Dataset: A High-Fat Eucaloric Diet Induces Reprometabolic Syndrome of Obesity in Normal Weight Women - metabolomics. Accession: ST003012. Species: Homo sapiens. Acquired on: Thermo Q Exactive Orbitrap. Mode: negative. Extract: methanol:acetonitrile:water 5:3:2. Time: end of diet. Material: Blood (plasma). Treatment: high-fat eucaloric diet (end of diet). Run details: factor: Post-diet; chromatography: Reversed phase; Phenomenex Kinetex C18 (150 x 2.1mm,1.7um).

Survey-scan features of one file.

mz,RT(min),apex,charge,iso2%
176.894,3.90,3.5e4,-,-
176.949,3.91,1.9e5,-,-
104.034,3.91,6.2e4,-,-
208.940,3.92,9.8e4,-,-
98.971,3.92,7.3e4,-,-
292.946,3.92,6.0e4,-,-
274.880,3.92,5.8e4,-,-
276.874,3.92,5.5e4,-,-
292.891,3.92,4.6e4,-,-
240.945,3.92,4.5e4,-,-
312.899,3.92,3.8e4,-,-
72.992,3.93,2.2e5,-,-
146.994,3.93,5.1e4,-,-
230.105,3.93,4.8e4,-,-
96.975,3.93,4.0e4,-,-
218.104,3.93,3.8e4,-,-
233.924,3.93,3.7e4,-,-
179.093,3.93,2.8e4,-,-
81.044,3.93,1.4e5,-,-
66.016,3.93,5.4e4,-,-
164.071,3.94,4.2e4,-,-
290.894,3.94,4.9e4,-,-
300.912,3.94,4.9e4,-,-
273.883,3.94,3.6e4,-,-
157.005,3.94,3.2e4,-,-
220.960,3.95,4.8e5,-,-
206.944,3.95,2.5e5,-,-
222.955,3.95,1.9e5,-,-
163.952,3.95,1.8e5,1,-
192.911,3.95,1.4e5,-,-
176.970,3.95,1.3e5,-,-
202.026,3.95,1.2e5,-,-
190.073,3.95,1.0e5,-,-
146.922,3.95,9.6e4,-,-
162.967,3.95,7.8e4,-,-
193.926,3.95,7.5e4,-,-
270.943,3.95,6.1e4,-,-
208.934,3.95,4.2e4,-,-
130.956,3.95,4.0e4,-,-
119.961,3.95,3.7e4,-,-
210.931,3.95,3.2e4,-,-
112.003,3.95,2.8e4,-,-
160.938,3.96,3.3e5,-,-
177.077,3.96,1.9e5,-,-
174.066,3.96,1.1e5,-,-
116.948,3.96,8.7e4,-,-
192.928,3.96,8.3e4,-,-
176.082,3.96,7.9e4,-,-
164.934,3.96,4.7e4,-,-
210.900,3.96,4.6e4,-,-
149.071,3.96,4.3e4,-,-
129.003,3.96,4.1e4,-,-
108.038,3.96,4.0e4,-,-
127.039,3.96,3.8e4,-,-
93.000,3.96,3.2e4,-,-
300.900,3.96,2.8e4,-,-
182.950,3.96,2.7e4,-,-
232.925,3.96,2.1e5,-,-
234.920,3.96,1.5e5,-,-
244.925,3.96,7.6e4,-,-
178.965,3.96,4.9e4,-,-
260.902,3.96,3.8e4,-,-
213.935,3.96,3.3e4,-,-
212.901,3.97,3.7e4,-,-
116.941,3.98,3.1e4,-,-
174.954,3.99,4.8e5,-,-
243.909,3.99,3.5e5,-,-
135.894,3.99,2.6e5,-,-
196.885,3.99,1.8e5,-,-
161.913,3.99,1.7e5,-,-
162.934,3.99,1.5e5,-,-
275.881,3.99,1.2e5,-,-
103.039,3.99,9.1e4,-,-
137.891,3.99,9.0e4,-,-
98.954,3.99,8.5e4,-,-
310.902,3.99,7.0e4,-,-
199.919,3.99,6.1e4,-,-
178.950,3.99,3.9e4,-,-
191.947,3.99,3.7e4,-,-
217.020,3.99,3.5e4,-,-
199.883,3.99,3.2e4,-,-
129.018,3.99,2.8e4,-,-
116.924,3.99,1.7e5,-,-
132.029,3.99,8.3e4,-,-
149.936,3.99,8.1e4,-,-
90.026,3.99,6.7e4,-,-
117.066,3.99,5.8e4,-,-
230.909,3.99,5.5e4,-,-
114.987,3.99,4.9e4,-,-
242.911,3.99,4.8e4,-,-
147.920,3.99,4.2e4,-,-
118.943,3.99,3.9e4,-,-
203.990,3.99,3.8e4,-,-
132.959,3.99,3.1e4,-,-
196.910,3.99,2.9e4,-,-
173.008,3.99,2.8e4,-,-
163.062,4.00,4.6e5,-,-
172.051,4.00,5.6e4,-,-
176.057,4.00,5.2e4,-,-
199.073,4.00,4.3e4,-,-
243.100,4.00,4.2e4,-,-
151.070,4.00,4.1e4,-,-
146.046,4.00,4.1e4,-,-
215.093,4.00,3.8e4,-,-
170.046,4.00,3.7e4,-,-
77.013,4.00,3.4e4,-,-
165.066,4.00,2.9e4,-,-
122.974,4.01,7.5e4,-,-
293.892,4.01,3.9e4,-,-
201.858,4.01,3.4e4,-,-
102.932,4.01,3.2e4,-,-
138.889,4.01,2.6e4,-,-
316.890,4.02,5.6e4,-,-
188.949,4.02,4.2e4,-,-
150.889,4.02,3.0e4,-,-
238.913,4.03,4.2e4,-,-
206.961,4.03,3.1e4,-,-
131.035,4.04,3.9e5,-,-
115.029,4.04,1.1e5,-,-
239.105,4.04,3.0e4,-,-
66.008,4.04,7.3e4,-,-
164.057,4.04,2.9e4,-,-
228.089,4.06,6.9e4,-,-
170.046,4.06,3.0e4,-,-
206.068,4.06,2.9e4,-,-
78.958,4.06,1.9e5,-,-
160.051,4.06,1.9e5,-,-
132.899,4.06,1.1e5,-,-
158.035,4.06,6.7e4,-,-
147.030,4.06,5.7e4,-,-
154.974,4.06,4.4e4,-,-
242.105,4.06,2.7e4,-,-
218.853,4.07,9.8e4,-,-
187.062,4.07,1.7e5,-,-
214.859,4.07,1.5e5,-,-
288.899,4.07,5.5e4,-,-
199.892,4.07,3.4e4,-,-
176.894,4.07,3.1e4,-,-
317.779,4.07,3.1e4,-,-
115.002,4.07,2.8e4,-,-
116.914,4.07,2.8e4,-,-
138.909,4.07,2.5e4,-,-
217.854,4.09,3.2e5,-,-
274.884,4.09,8.5e4,-,-
213.078,4.09,3.9e4,-,-
199.850,4.09,3.9e4,-,-
215.914,4.09,3.2e4,-,-
174.946,4.09,4.3e5,-,-
200.858,4.09,1.3e5,-,-
196.894,4.09,1.2e5,-,-
316.779,4.09,1.1e5,-,-
339.797,4.09,8.3e4,-,-
256.927,4.09,7.2e4,-,-
342.799,4.09,7.0e4,-,-
336.796,4.09,6.6e4,-,-
125.071,4.09,6.0e4,-,-
98.043,4.09,5.8e4,-,-
203.057,4.09,5.3e4,-,-
84.021,4.09,4.9e4,-,-
148.918,4.09,3.1e4,-,-
133.922,4.09,2.8e4,-,-
165.018,4.09,2.8e4,-,-
92.013,4.09,2.6e4,-,-
175.062,4.10,2.7e5,-,-
189.078,4.10,2.1e5,-,-
133.040,4.10,1.7e5,-,-
292.837,4.10,1.2e5,-,-
337.797,4.10,1.1e5,-,-
201.078,4.10,1.1e5,-,-
285.990,4.10,1.1e5,-,-
207.088,4.10,6.2e4,-,-
196.905,4.10,6.2e4,-,-
219.088,4.10,4.9e4,-,-
159.030,4.10,4.9e4,-,-
181.072,4.10,4.8e4,-,-
218.068,4.10,4.3e4,-,-
185.046,4.10,4.1e4,-,-
276.879,4.10,4.1e4,-,-
145.040,4.10,3.8e4,-,-
226.073,4.10,3.6e4,-,-
255.100,4.10,3.4e4,-,-
240.089,4.10,3.2e4,-,-
244.084,4.10,3.1e4,-,-
231.089,4.10,3.0e4,-,-
161.046,4.10,1.5e5,-,-
137.046,4.10,9.7e4,-,-
137.054,4.10,5.3e4,-,-
167.057,4.10,5.1e4,-,-
139.061,4.10,5.0e4,-,-
96.044,4.10,4.4e4,-,-
232.084,4.10,4.3e4,-,-
202.903,4.10,3.3e4,-,-
186.067,4.10,2.9e4,-,-
98.035,4.11,1.8e5,-,-
176.983,4.11,3.0e4,-,-
111.055,4.12,1.5e5,-,-
108.044,4.12,5.7e4,-,-
153.066,4.12,5.6e4,-,-
195.088,4.12,4.1e4,-,-
171.077,4.12,3.9e4,-,-
179.093,4.12,3.1e4,-,-
77.013,4.12,2.9e4,-,-
164.057,4.12,2.5e4,-,-
154.061,4.12,1.8e5,-,-
88.987,4.12,1.7e5,-,-
94.028,4.12,1.3e5,-,-
173.046,4.12,1.1e5,-,-
112.050,4.12,1.1e5,-,-
334.798,4.12,9.5e4,-,-
210.921,4.12,6.2e4,-,-
94.003,4.12,5.7e4,-,-
142.061,4.12,4.5e4,-,-
123.038,4.12,4.4e4,-,-
286.998,4.12,2.6e4,-,-
168.077,4.13,7.0e4,-,-
204.904,4.13,4.7e4,-,-
220.084,4.13,4.1e4,-,-
307.908,4.13,3.2e4,-,-
171.498,4.13,2.7e4,-,-
340.796,4.15,1.7e5,-,-
338.795,4.15,1.3e5,-,-
237.992,4.15,6.2e4,-,-
182.961,4.15,5.0e4,-,-
196.977,4.15,3.9e4,-,-
134.896,4.15,3.6e4,-,-
262.819,4.15,2.9e4,-,-
242.930,4.16,7.8e4,-,-
156.908,4.16,3.4e4,-,-
178.950,4.16,3.8e4,-,-
110.071,4.16,2.1e4,-,-
236.992,4.17,4.8e5,-,-
240.933,4.17,3.1e5,-,-
189.007,4.17,2.0e5,-,-
254.949,4.17,1.8e5,-,-
144.998,4.17,1.8e5,-,-
224.974,4.17,1.7e5,-,-
209.961,4.17,1.6e5,-,-
130.982,4.17,1.6e5,-,-
194.981,4.17,1.6e5,-,-
203.023,4.17,1.5e5,-,-
116.923,4.17,1.5e5,-,-
188.009,4.17,1.5e5,-,-
223.977,4.17,1.4e5,-,-
134.959,4.17,1.3e5,-,-
159.014,4.17,1.2e5,-,-
193.072,4.17,1.1e5,-,-
162.954,4.17,9.9e4,-,-
117.003,4.17,6.3e4,-,-
258.943,4.17,5.1e4,-,-
177.041,4.17,5.1e4,-,-
272.959,4.17,4.3e4,-,-
212.937,4.17,4.1e4,-,-
198.932,4.17,3.8e4,-,-
336.958,4.17,3.7e4,-,-
255.949,4.17,3.4e4,-,-
170.978,4.17,3.4e4,-,-
221.068,4.17,3.2e4,-,-
350.973,4.17,2.9e4,-,-
234.885,4.17,2.8e4,-,-
276.897,4.17,2.8e4,-,-
238.990,4.18,7.9e4,-,-
176.046,4.18,7.3e4,-,-
164.934,4.18,3.8e4,-,-
224.966,4.18,3.2e4,-,-
201.904,4.18,3.2e4,-,-
210.950,4.18,2.8e4,-,-
178.073,4.19,3.0e4,-,-
241.933,4.19,5.6e4,-,-
217.073,4.19,4.4e4,-,-
256.946,4.19,3.7e4,-,-
300.900,4.19,3.4e4,-,-
198.918,4.19,3.2e4,-,-
145.999,4.19,2.4e4,-,-
203.029,4.19,2.3e4,-,-
121.039,4.20,4.1e5,1,-
140.045,4.20,2.8e5,-,-
152.046,4.20,2.3e5,-,-
127.050,4.20,2.2e5,-,-
119.024,4.20,2.2e5,-,-
139.050,4.20,2.2e5,-,-
166.061,4.20,1.8e5,-,-
112.039,4.20,1.3e5,-,-
135.019,4.20,1.2e5,-,-
169.061,4.20,1.2e5,-,-
179.057,4.20,1.1e5,-,-
151.061,4.20,1.0e5,-,-
135.030,4.20,1.0e5,-,-
159.978,4.20,8.9e4,-,-
84.019,4.20,8.1e4,-,-
149.035,4.20,7.5e4,-,-
149.054,4.20,6.1e4,-,-
190.062,4.20,6.0e4,-,-
165.041,4.20,5.6e4,-,-
184.903,4.20,4.4e4,-,-
167.045,4.20,4.1e4,-,-
123.030,4.20,4.0e4,-,-
196.072,4.20,3.8e4,-,-
164.944,4.20,3.6e4,-,-
192.964,4.20,2.9e4,-,-
151.070,4.20,2.9e4,-,-
104.034,4.20,2.7e4,-,-
144.019,4.20,2.6e4,-,-
153.041,4.20,2.6e4,-,-
188.046,4.20,2.6e4,-,-
132.019,4.21,5.2e4,-,-
209.068,4.21,3.6e4,-,-
208.072,4.21,3.5e4,-,-
274.957,4.21,2.6e4,-,-
188.013,4.22,2.3e4,-,-
217.003,4.22,5.2e5,1,-
164.895,4.22,3.7e5,-,-
158.892,4.22,3.7e5,-,-
161.893,4.22,3.6e5,-,-
240.871,4.22,3.5e5,-,-
160.976,4.22,2.5e5,-,-
238.870,4.22,2.4e5,-,-
237.871,4.22,2.3e5,-,-
174.991,4.22,2.1e5,-,-
180.965,4.22,2.0e5,-,-
210.958,4.22,1.8e5,-,-
236.870,4.22,1.4e5,-,-
242.873,4.22,1.3e5,-,-
224.938,4.22,1.1e5,-,-
238.954,4.22,8.3e4,-,-
152.970,4.22,8.0e4,-,-
132.981,4.22,5.7e4,-,-
124.039,4.22,4.9e4,-,-
117.020,4.22,4.6e4,-,-
200.880,4.22,3.5e4,-,-
252.970,4.22,3.5e4,-,-
230.948,4.22,3.2e4,-,-
206.068,4.22,2.8e4,-,-
178.959,4.22,2.7e4,-,-
239.871,4.23,1.4e5,-,-
196.943,4.23,5.3e4,-,-
256.910,4.23,3.8e4,-,-
117.931,4.23,3.0e4,-,-
142.943,4.23,2.8e4,-,-
122.024,4.25,5.2e4,-,-
171.077,4.25,2.7e4,-,-
195.052,4.25,2.4e4,-,-
214.896,4.25,2.1e4,-,-
156.077,4.25,2.1e4,-,-
164.057,4.25,1.9e4,-,-
276.879,4.26,2.1e4,-,-
96.976,4.27,1.1e5,-,-
118.965,4.27,8.8e4,-,-
96.019,4.27,7.0e4,-,-
85.039,4.27,5.8e4,-,-
194.057,4.27,5.4e4,-,-
246.887,4.27,3.7e4,-,-
96.027,4.27,3.3e4,-,-
121.003,4.27,3.2e4,-,-
184.072,4.27,3.2e4,-,-
293.892,4.27,2.7e4,-,-
94.976,4.27,2.7e4,-,-
94.982,4.27,2.4e4,-,-
260.818,4.27,2.4e4,-,-
197.067,4.27,2.3e4,-,-
145.922,4.27,2.2e4,-,-
200.903,4.27,2.1e4,-,-
234.872,4.28,2.1e5,-,-
116.924,4.28,1.1e5,-,-
125.928,4.28,2.6e4,-,-
117.932,4.28,2.6e4,-,-
156.066,4.28,1.8e4,-,-
150.937,4.30,5.2e4,-,-
172.885,4.30,3.6e4,-,-
341.796,4.30,2.0e4,-,-
192.948,4.30,1.8e4,-,-
122.035,4.30,5.0e5,-,-
178.932,4.30,4.6e4,-,-
169.908,4.30,2.2e4,-,-
155.056,4.30,2.1e4,-,-
289.897,4.30,2.0e4,-,-
100.925,4.31,2.5e4,-,-
118.926,4.32,4.1e5,-,-
146.960,4.32,2.2e5,-,-
132.922,4.32,2.2e5,-,-
100.998,4.32,1.1e5,-,-
116.932,4.32,1.0e5,-,-
90.970,4.32,4.1e4,-,-
168.948,4.32,3.2e4,-,-
134.896,4.32,2.7e4,-,-
190.928,4.32,2.2e4,-,-
192.964,4.32,2.2e4,-,-
139.943,4.32,2.0e4,-,-
192.928,4.32,1.9e4,-,-
197.067,4.32,1.9e4,-,-
116.941,4.32,1.8e4,-,-
116.934,4.32,2.0e4,-,-
189.975,4.33,3.4e4,-,-
174.040,4.33,2.4e4,-,-
145.086,4.33,1.8e4,-,-
116.933,4.36,3.9e4,-,-
165.030,4.45,1.9e4,-,-
270.860,4.45,1.9e4,-,-
256.866,4.46,2.8e4,-,-
253.866,4.46,1.9e4,-,-
116.923,4.48,4.7e4,-,-
254.865,4.48,2.2e4,-,-
276.879,4.48,1.8e4,-,-
272.861,4.50,2.4e4,-,-
99.990,4.57,2.2e4,-,-
116.923,4.57,4.3e4,-,-
115.002,4.57,1.9e4,-,-
122.035,4.63,2.7e5,-,-
118.926,4.69,1.5e5,-,-
116.924,4.69,4.2e4,-,-
115.002,4.87,2.2e4,-,-
